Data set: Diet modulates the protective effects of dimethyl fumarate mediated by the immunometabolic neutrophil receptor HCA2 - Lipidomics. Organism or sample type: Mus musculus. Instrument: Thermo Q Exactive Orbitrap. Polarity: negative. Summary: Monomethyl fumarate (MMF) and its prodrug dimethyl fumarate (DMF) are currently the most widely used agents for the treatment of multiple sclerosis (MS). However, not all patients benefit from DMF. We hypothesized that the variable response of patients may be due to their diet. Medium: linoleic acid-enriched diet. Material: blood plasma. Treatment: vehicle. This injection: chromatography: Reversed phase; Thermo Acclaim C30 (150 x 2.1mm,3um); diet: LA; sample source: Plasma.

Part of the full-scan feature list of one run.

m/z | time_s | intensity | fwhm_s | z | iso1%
1267.652 | 277 | 9.9e4 | 11 | 1 | 58
1400.720 | 277 | 6.1e4 | 11 | 1 | 61
485.339 | 279 | 5.1e4 | 10 | - | -
1205.671 | 279 | 5.1e4 | 5 | - | -
445.333 | 279 | 4.9e4 | 44 | 1 | 36
703.509 | 279 | 4.3e4 | 10 | - | -
463.290 | 280 | 3.7e5 | 11 | 1 | 27
1165.688 | 280 | 2.9e5 | 8 | 1 | 82
967.575 | 280 | 2.5e5 | 9 | 1 | 69
994.594 | 280 | 1.6e5 | 9 | 1 | 67
802.533 | 280 | 1.1e5 | 11 | 1 | 65
929.582 | 280 | 1.1e5 | 17 | 1 | 62
977.604 | 280 | 1.0e5 | 9 | 1 | 63
478.295 | 280 | 9.6e4 | 10 | 1 | 30
340.212 | 280 | 8.5e4 | 9 | - | -
696.462 | 280 | 7.1e4 | 11 | 1 | 53
435.349 | 280 | 6.1e4 | 11 | - | -
724.876 | 280 | 5.1e4 | 16 | - | -
578.871 | 280 | 4.7e4 | 13 | - | -
531.278 | 280 | 4.3e4 | 10 | - | -
510.883 | 280 | 4.3e4 | 17 | - | -
947.592 | 280 | 4.2e4 | 13 | - | -
413.365 | 283 | 4.2e5 | 10 | 1 | 27
594.398 | 283 | 4.2e5 | 8 | - | -
520.912 | 283 | 3.0e5 | 10 | 1 | 10
588.900 | 283 | 3.0e5 | 12 | 1 | 11
632.477 | 283 | 3.0e5 | 10 | 1 | 44
678.482 | 283 | 2.7e5 | 10 | 1 | 38
323.221 | 283 | 1.8e5 | 9 | - | -
656.888 | 283 | 1.5e5 | 9 | - | -
602.916 | 283 | 1.4e5 | 9 | - | -
255.234 | 283 | 1.3e5 | 10 | - | -
534.928 | 283 | 1.2e5 | 12 | - | -
452.924 | 283 | 1.1e5 | 11 | - | -
665.358 | 283 | 1.1e5 | 24 | - | -
475.329 | 283 | 9.5e4 | 10 | 1 | 24
547.959 | 283 | 8.8e4 | 21 | 1 | 15
615.947 | 283 | 7.7e4 | 18 | - | -
670.904 | 283 | 6.4e4 | 9 | - | -
459.197 | 283 | 6.3e4 | 8 | - | -
683.935 | 283 | 6.2e4 | 18 | - | -
1009.373 | 283 | 6.1e4 | 11 | - | -
751.922 | 283 | 6.1e4 | 13 | - | -
466.939 | 283 | 5.2e4 | 11 | - | -
604.873 | 283 | 5.0e4 | 11 | - | -
801.458 | 283 | 4.8e4 | 16 | - | -
536.886 | 283 | 4.4e4 | 10 | - | -
384.936 | 283 | 4.2e4 | 14 | - | -
1249.694 | 285 | 5.1e5 | 10 | 1 | 62
381.174 | 285 | 4.8e5 | 10 | 1 | 23
315.042 | 285 | 3.1e5 | 16 | 1 | 10
1203.690 | 285 | 2.2e5 | 10 | 1 | 56
620.413 | 285 | 2.1e5 | 6 | - | -
515.331 | 285 | 1.8e5 | 10 | 1 | 37
636.408 | 285 | 1.8e5 | 6 | 1 | 66
692.434 | 285 | 1.5e5 | 9 | 1 | 37
1317.681 | 285 | 1.3e5 | 10 | - | -
931.597 | 285 | 1.2e5 | 11 | 1 | 64
477.306 | 285 | 1.2e5 | 15 | 1 | 28
423.349 | 285 | 7.9e4 | 21 | - | -
687.340 | 285 | 5.6e4 | 16 | 1 | 42
871.576 | 285 | 4.4e4 | 10 | - | -
311.202 | 285 | 4.3e4 | 16 | - | -
281.249 | 287 | 5.5e5 | 10 | 1 | 24
441.089 | 287 | 5.2e5 | 14 | 1 | 32
293.176 | 287 | 2.8e5 | 14 | 1 | 19
1330.715 | 287 | 1.1e5 | 10 | 1 | 74
411.207 | 287 | 7.6e4 | 8 | - | -
689.176 | 287 | 7.3e4 | 7 | - | -
559.472 | 287 | 7.2e4 | 7 | - | -
757.163 | 287 | 6.7e4 | 7 | - | -
825.150 | 287 | 6.6e4 | 7 | - | -
553.200 | 287 | 5.5e4 | 8 | - | -
481.334 | 287 | 4.5e4 | 11 | - | -
473.284 | 287 | 4.4e4 | 11 | - | -
505.337 | 287 | 4.3e4 | 10 | - | -
622.410 | 289 | 3.3e5 | 11 | 1 | 35
361.164 | 289 | 3.0e5 | 14 | 1 | 19
349.236 | 289 | 2.4e5 | 10 | 1 | 20
664.383 | 289 | 2.2e5 | 10 | 1 | 32
732.370 | 289 | 1.7e5 | 10 | 1 | 43
1265.634 | 289 | 1.6e5 | 10 | 1 | 71
459.328 | 289 | 1.6e5 | 32 | 1 | 36
585.488 | 289 | 1.4e5 | 8 | - | -
935.425 | 289 | 1.4e5 | 10 | 1 | 49
366.227 | 289 | 1.3e5 | 8 | - | -
800.358 | 289 | 1.3e5 | 12 | 1 | 36
776.478 | 289 | 1.2e5 | 8 | 1 | 39
868.346 | 289 | 1.1e5 | 12 | 1 | 38
440.081 | 289 | 1.1e5 | 17 | - | -
718.448 | 289 | 1.1e5 | 13 | 1 | 44
936.333 | 289 | 9.8e4 | 12 | 1 | 33
680.457 | 289 | 9.6e4 | 12 | 1 | 41
729.180 | 289 | 7.3e4 | 8 | - | -
1004.321 | 289 | 6.3e4 | 12 | - | -
789.452 | 289 | 6.3e4 | 8 | - | -
690.398 | 289 | 6.2e4 | 10 | - | -
721.463 | 289 | 5.5e4 | 8 | - | -
734.425 | 290 | 3.6e5 | 11 | 1 | 38
802.412 | 290 | 2.6e5 | 9 | 1 | 35
